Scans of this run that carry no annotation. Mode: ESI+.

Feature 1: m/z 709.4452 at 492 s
short: [95.0860; 97.1036; 107.0855; 119.0864; 123.0806; 125.0981; 151.1096; 155.1091; 171.1034; 181.0866; 185.1247; 189.1543; 211.0956; 227.1318; 231.1423; 245.1438; 271.1615; 275.2016; 293.2098; 437.2168; 521.3043; 521.3461; 535.3624; 547.3618]
medium: [706.4571]
tall: [707.4360; 707.4920; 709.4454]

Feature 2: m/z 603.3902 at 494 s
short: [121.0991; 155.1032; 193.1192; 221.1125; 227.1446; 261.1474; 263.1671; 277.1719; 289.1778; 303.1938; 307.1895; 319.1856; 333.1699; 335.1802; 351.2124; 377.2333; 401.2595; 403.2411; 405.2592; 447.2687; 487.3066; 505.3440; 565.3467; 583.3505; 600.3705; 600.4294]
tall: [601.3719; 603.3986]

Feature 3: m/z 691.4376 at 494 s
short: [123.0409; 133.1041; 165.0906; 171.1023; 189.1119; 195.1035; 275.1990; 317.1712; 347.2187; 359.2206; 377.2326; 391.2159; 439.2359; 505.3176; 515.3554; 519.3356; 533.3408; 573.3303; 631.4196]
medium: [125.0960; 184.0718; 227.1302; 251.1238; 361.2028; 531.3610]
tall: [688.4396; 689.4385; 691.4432]

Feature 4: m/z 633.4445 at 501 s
short: [95.0864; 107.0846; 123.0409; 125.0977; 140.0697; 165.0844; 175.1121; 189.1113; 191.1041; 193.1239; 195.1048; 291.1975; 318.1725; 333.1701; 335.1839; 349.2038; 431.2744; 451.3104; 461.3056; 473.3000; 515.3634; 630.2430; 631.2784]
medium: [317.1758; 443.3536; 630.4062]
tall: [631.4178; 633.4496]

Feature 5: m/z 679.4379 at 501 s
short: [125.0966; 137.0949; 149.0931; 151.0739; 161.1348; 163.1123; 167.1076; 171.1012; 189.1081; 201.1526; 213.1118; 291.1979; 333.1677; 343.2248; 347.2177; 363.2233; 409.2242; 435.2313; 491.3203; 497.2487; 519.3044; 563.3477; 661.4166; 677.2372]
medium: [227.1280; 676.4496]
tall: [677.4733; 679.4393]

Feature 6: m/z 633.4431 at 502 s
short: [93.0740; 109.1008; 127.1101; 149.1340; 161.1333; 179.0690; 193.1212; 207.1420; 209.0835; 237.1085; 318.1758; 319.2222; 333.1706; 335.1808; 349.1948; 361.1938; 407.3019; 515.3613; 517.3149; 517.3603; 543.3989; 613.3975; 615.4090]
medium: [317.1708; 630.4185]
tall: [631.4189; 633.4460]

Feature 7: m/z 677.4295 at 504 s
short: [121.1018; 139.1115; 145.0992; 149.0983; 167.1052; 171.0999; 177.0918; 183.1018; 200.9521; 227.1311; 245.1326; 267.1584; 293.2071; 294.1641; 307.1951; 333.2012; 351.2510; 371.2407; 401.2365; 403.2470; 404.2410; 409.2164; 461.2805]
medium: [125.0949; 193.1209; 674.4231]
tall: [675.4359; 677.4261]

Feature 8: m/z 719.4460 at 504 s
short: [93.0748; 123.0808; 135.1161; 167.1057; 191.1044; 209.1173; 249.1508; 289.1786; 319.1834; 333.2074; 349.1884; 377.2308; 393.2251; 401.2228; 403.2479; 417.2489; 419.2434; 489.3315; 503.2939; 505.3271; 515.3299; 533.3559; 561.3351; 577.3280; 715.4002]
medium: [716.4381]
tall: [717.4482; 719.4451]

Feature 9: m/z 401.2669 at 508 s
short: [81.0706; 113.0603; 125.0210; 313.3026; 399.3059]
medium: [312.2973]
tall: [311.2948; 401.2663]

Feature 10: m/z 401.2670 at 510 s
short: [95.0865; 109.1003; 125.0213; 189.1232; 299.2301; 313.2884; 399.3121]
medium: [312.2964]
tall: [311.2940; 401.2657]

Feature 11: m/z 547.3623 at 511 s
short: [275.1626]
medium: [545.3510]
tall: [545.4020; 547.3576]

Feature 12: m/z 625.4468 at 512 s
short: [475.9963; 477.9903; 558.0197]
medium: [540.0071; 623.0343]
tall: [622.0298]

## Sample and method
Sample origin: Homo sapiens
MS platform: maXis
Preparation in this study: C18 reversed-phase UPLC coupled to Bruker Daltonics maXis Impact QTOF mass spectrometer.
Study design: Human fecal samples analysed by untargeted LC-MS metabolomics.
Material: feces
Method: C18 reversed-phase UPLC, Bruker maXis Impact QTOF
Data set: ONR - Human- QTOF
Tags: human, fecal
